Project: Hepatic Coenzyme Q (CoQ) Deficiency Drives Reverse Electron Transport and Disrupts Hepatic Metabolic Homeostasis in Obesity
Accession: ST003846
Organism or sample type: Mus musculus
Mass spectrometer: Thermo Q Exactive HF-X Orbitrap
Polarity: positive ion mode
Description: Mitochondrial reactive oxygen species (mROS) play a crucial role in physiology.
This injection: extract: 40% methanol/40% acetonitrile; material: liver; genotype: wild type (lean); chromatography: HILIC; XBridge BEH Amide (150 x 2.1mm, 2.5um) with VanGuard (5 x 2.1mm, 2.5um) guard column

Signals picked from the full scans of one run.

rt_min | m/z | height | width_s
5.38 | 130.086 | 5.8e5 | 5
5.38 | 141.066 | 5.4e5 | 7
5.40 | 116.107 | 5.9e5 | 8
5.42 | 118.087 | 3.0e6 | 9
5.42 | 72.082 | 1.0e6 | 6
5.42 | 179.035 | 7.2e5 | 17
5.45 | 205.068 | 3.8e5 | 6
5.47 | 144.982 | 6.8e6 | 22
5.47 | 211.069 | 5.7e5 | 6
5.47 | 121.966 | 4.7e5 | 17
5.47 | 126.092 | 3.5e5 | 6
5.47 | 198.087 | 3.5e5 | 6
5.47 | 143.118 | 3.2e5 | 6
5.47 | 88.076 | 2.8e5 | 8
5.49 | 181.033 | 3.3e5 | 16
5.51 | 162.009 | 3.0e5 | 17
5.53 | 203.053 | 2.3e7 | 14
5.53 | 248.149 | 4.6e6 | 6
5.53 | 137.071 | 2.0e6 | 5
5.53 | 383.116 | 6.8e5 | 14
5.53 | 290.076 | 4.9e5 | 9
5.53 | 158.997 | 4.2e5 | 31
5.53 | 459.102 | 2.7e5 | 13
5.55 | 120.102 | 3.0e6 | 6
5.55 | 279.039 | 1.6e6 | 14
5.55 | 103.956 | 1.3e6 | 21
5.55 | 399.081 | 4.7e5 | 13
5.55 | 102.092 | 2.7e5 | 6
5.57 | 301.021 | 2.6e5 | 17
5.59 | 413.138 | 6.3e5 | 8
5.59 | 186.009 | 2.7e5 | 22
5.62 | 155.043 | 3.3e5 | 6
5.62 | 138.053 | 2.8e5 | 7
5.64 | 116.071 | 1.3e7 | 7
5.64 | 204.134 | 6.4e5 | 12
5.64 | 70.066 | 5.1e5 | 7
5.66 | 160.035 | 7.1e5 | 7
5.66 | 214.039 | 4.0e5 | 7
5.68 | 252.078 | 2.3e6 | 5
5.68 | 132.102 | 1.1e6 | 7
5.68 | 268.052 | 5.4e5 | 7
5.71 | 230.096 | 5.1e6 | 5
5.71 | 186.106 | 5.6e5 | 5
5.75 | 198.989 | 3.8e5 | 17
5.77 | 128.954 | 9.6e5 | 38
5.79 | 173.079 | 1.8e6 | 36
5.79 | 158.013 | 1.6e6 | 41
5.79 | 104.993 | 1.6e6 | 17
5.79 | 103.956 | 7.1e5 | 7
5.79 | 186.996 | 4.2e5 | 16
5.81 | 144.982 | 4.3e6 | 7
5.81 | 121.966 | 3.8e5 | 7
5.81 | 105.954 | 3.7e5 | 7
5.84 | 245.107 | 4.0e6 | 5
5.84 | 144.928 | 6.8e5 | 5
5.84 | 184.090 | 5.5e5 | 5
5.84 | 278.956 | 4.3e5 | 5
5.84 | 267.089 | 3.0e5 | 5
5.86 | 283.063 | 2.4e7 | 4
5.86 | 222.046 | 2.5e5 | 4
5.88 | 218.943 | 3.5e6 | 9
5.88 | 294.929 | 1.7e6 | 9
5.88 | 365.157 | 9.9e5 | 16
5.88 | 196.953 | 5.9e5 | 12
5.88 | 274.910 | 3.9e5 | 9
5.88 | 322.134 | 3.2e5 | 16
5.88 | 409.183 | 3.2e5 | 15
5.88 | 96.926 | 3.0e5 | 8
5.90 | 136.940 | 5.3e7 | 6
5.90 | 234.917 | 2.9e7 | 6
5.90 | 332.894 | 2.1e7 | 6
5.90 | 176.875 | 8.1e6 | 9
5.90 | 528.848 | 4.1e6 | 5
5.90 | 316.920 | 3.3e6 | 9
5.90 | 430.871 | 3.1e6 | 5
5.90 | 626.825 | 2.8e6 | 5
5.90 | 94.930 | 2.6e6 | 9
5.90 | 290.884 | 1.4e6 | 6
5.90 | 628.823 | 1.4e6 | 5
5.90 | 414.897 | 1.3e6 | 6
5.90 | 392.906 | 1.2e6 | 6
5.90 | 372.829 | 8.8e5 | 6
5.90 | 512.875 | 8.2e5 | 6
5.90 | 192.907 | 6.5e5 | 6
5.90 | 610.851 | 6.5e5 | 6
5.90 | 336.890 | 6.2e5 | 6
5.90 | 470.807 | 5.5e5 | 6
5.90 | 238.913 | 4.8e5 | 6
5.90 | 666.761 | 4.8e5 | 5
5.90 | 292.882 | 3.8e5 | 6
5.90 | 96.928 | 3.6e5 | 9
5.90 | 764.738 | 3.4e5 | 5
5.90 | 568.784 | 3.4e5 | 6
5.90 | 374.828 | 3.4e5 | 6
5.90 | 140.936 | 3.4e5 | 6
5.90 | 490.884 | 3.2e5 | 6
5.90 | 708.829 | 2.6e5 | 4
5.92 | 612.849 | 3.0e5 | 6
5.92 | 532.844 | 3.0e5 | 5
5.95 | 84.912 | 8.2e5 | 5
5.95 | 86.909 | 2.9e5 | 5
5.97 | 277.105 | 4.9e6 | 17
5.97 | 321.131 | 2.6e6 | 16
5.97 | 198.053 | 6.1e5 | 5
5.97 | 300.946 | 4.7e5 | 5
5.97 | 285.061 | 4.4e5 | 5
5.97 | 376.933 | 3.0e5 | 7
5.99 | 233.079 | 5.8e6 | 16
5.99 | 189.052 | 1.6e6 | 15
5.99 | 160.901 | 1.6e6 | 8
5.99 | 120.967 | 5.6e5 | 16
5.99 | 202.969 | 3.1e5 | 9
6.01 | 179.035 | 3.6e6 | 5
6.01 | 162.009 | 6.6e5 | 5
6.01 | 278.956 | 4.9e5 | 12
6.01 | 90.056 | 2.8e5 | 7
6.01 | 164.007 | 2.7e5 | 5
6.04 | 76.076 | 4.3e5 | 8
6.06 | 98.976 | 1.2e6 | 21
6.06 | 129.066 | 9.5e5 | 7
6.06 | 144.928 | 6.7e5 | 12
6.08 | 158.013 | 1.4e6 | 20
6.08 | 121.966 | 7.0e5 | 16
6.10 | 186.009 | 5.0e5 | 15
6.10 | 235.913 | 5.0e5 | 15
6.10 | 123.965 | 3.3e5 | 16
6.13 | 233.915 | 5.5e5 | 15
6.15 | 199.001 | 3.7e5 | 19
6.17 | 110.027 | 1.6e6 | 7
6.17 | 151.097 | 4.6e5 | 16
6.20 | 200.023 | 1.1e6 | 21
6.20 | 170.033 | 6.1e5 | 9
6.22 | 132.077 | 2.4e7 | 7
6.22 | 195.123 | 2.8e6 | 15
6.22 | 239.149 | 2.8e6 | 15
6.22 | 283.175 | 9.3e5 | 15
6.22 | 90.056 | 9.3e5 | 7
6.22 | 300.202 | 9.1e5 | 15
6.22 | 344.228 | 5.5e5 | 15
6.22 | 256.176 | 3.5e5 | 15
6.24 | 144.982 | 8.1e6 | 16
6.24 | 103.956 | 1.4e6 | 16
6.24 | 105.954 | 6.8e5 | 16
6.24 | 123.056 | 4.0e5 | 8
6.24 | 104.071 | 2.5e5 | 5
6.26 | 179.035 | 3.1e6 | 5
6.26 | 265.112 | 4.0e5 | 13
6.26 | 198.989 | 3.2e5 | 25
6.26 | 234.918 | 2.9e5 | 11
6.26 | 267.968 | 2.7e5 | 4
6.28 | 162.009 | 1.2e6 | 5
6.28 | 176.041 | 9.3e5 | 5
6.28 | 154.059 | 6.9e5 | 9
6.28 | 136.048 | 6.8e5 | 9
6.28 | 218.108 | 5.9e5 | 39
6.28 | 164.007 | 5.0e5 | 5
6.28 | 302.974 | 3.5e5 | 8
6.28 | 222.005 | 3.5e5 | 37
6.30 | 104.993 | 3.1e7 | 6
6.30 | 268.999 | 3.1e7 | 5
6.30 | 186.996 | 2.4e7 | 6
6.30 | 128.954 | 7.9e6 | 6
6.30 | 351.002 | 7.1e6 | 5
6.30 | 433.005 | 5.4e6 | 5
6.30 | 261.131 | 4.6e6 | 27
6.30 | 292.960 | 3.0e6 | 5
6.30 | 226.988 | 2.9e6 | 6
6.30 | 173.079 | 2.8e6 | 10
6.30 | 515.008 | 2.8e6 | 5
6.30 | 262.982 | 2.4e6 | 9
6.30 | 305.157 | 2.4e6 | 10
6.30 | 180.979 | 1.8e6 | 38
6.30 | 344.985 | 1.5e6 | 8
6.30 | 374.963 | 1.4e6 | 5
6.30 | 456.966 | 1.1e6 | 5
6.30 | 538.969 | 9.9e5 | 5
6.30 | 349.183 | 7.8e5 | 10
6.30 | 426.988 | 7.0e5 | 6
6.30 | 250.949 | 5.9e5 | 6
6.30 | 284.972 | 5.8e5 | 8
6.30 | 332.952 | 3.7e5 | 5
6.30 | 508.991 | 3.4e5 | 5
6.30 | 202.969 | 3.4e5 | 8
6.30 | 316.921 | 2.5e5 | 5
6.32 | 298.025 | 3.6e6 | 5
6.32 | 216.022 | 9.9e5 | 5
6.34 | 134.019 | 8.7e6 | 5
6.34 | 327.052 | 1.3e6 | 4
6.34 | 256.014 | 5.2e5 | 5
6.34 | 321.986 | 4.5e5 | 5
6.34 | 174.012 | 3.5e5 | 8
6.34 | 232.972 | 2.7e5 | 6
6.37 | 217.105 | 6.8e6 | 40
6.37 | 132.077 | 1.7e6 | 5
6.37 | 292.008 | 3.7e5 | 8
6.39 | 90.056 | 4.1e6 | 8
6.39 | 145.986 | 4.5e5 | 5
6.39 | 210.005 | 3.6e5 | 9
6.39 | 188.023 | 3.0e5 | 8
6.41 | 146.093 | 1.5e6 | 8
